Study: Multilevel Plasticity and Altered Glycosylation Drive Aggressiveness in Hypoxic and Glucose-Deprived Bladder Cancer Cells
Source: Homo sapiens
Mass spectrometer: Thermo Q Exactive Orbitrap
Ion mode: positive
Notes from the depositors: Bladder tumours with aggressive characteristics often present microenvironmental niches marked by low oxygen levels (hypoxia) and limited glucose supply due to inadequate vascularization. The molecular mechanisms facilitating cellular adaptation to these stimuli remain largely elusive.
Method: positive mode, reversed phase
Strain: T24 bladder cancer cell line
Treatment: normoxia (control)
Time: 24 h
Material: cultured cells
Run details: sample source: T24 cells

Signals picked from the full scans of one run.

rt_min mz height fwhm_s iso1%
2.42 211.133 2.8e5 9 -
2.42 102.536 2.4e5 37 -
2.42 251.125 2.1e5 8 -
2.42 139.123 1.8e5 8 -
2.42 229.143 9.3e4 10 -
2.42 175.112 4.9e4 12 -
2.44 98.486 5.4e4 31 -
2.44 212.118 5.4e4 5 -
2.46 113.960 1.7e5 37 -
2.46 169.086 1.6e5 32 -
2.46 154.985 8.9e4 10 -
2.46 141.953 7.2e4 26 -
2.46 154.123 5.3e4 6 -
2.49 164.115 6.0e4 28 -
2.53 267.101 2.5e5 4 -
2.53 223.154 1.3e5 8 -
2.53 136.038 1.1e5 17 -
2.53 171.102 1.1e5 20 -
2.53 237.170 9.7e4 6 -
2.53 113.977 9.5e4 17 -
2.53 113.970 7.3e4 38 -
2.53 98.539 5.2e4 10 -
2.55 138.091 6.2e4 37 -
2.55 74.531 5.8e4 15 -
2.57 197.154 6.4e4 31 -
2.57 126.024 5.4e4 9 -
2.57 190.123 5.3e4 29 -
2.57 71.941 5.2e4 17 -
2.59 272.919 7.3e4 8 -
2.59 124.076 6.8e4 41 -
2.59 89.510 6.6e4 24 -
2.59 143.049 6.1e4 8 -
2.59 180.960 5.0e4 17 -
2.61 90.009 2.6e5 20 -
2.61 143.045 7.3e4 17 -
2.61 156.984 6.0e4 17 -
2.63 113.997 1.4e5 27 -
2.63 216.123 9.6e4 17 -
2.63 162.099 6.0e4 23 -
2.63 224.927 5.7e4 22 -
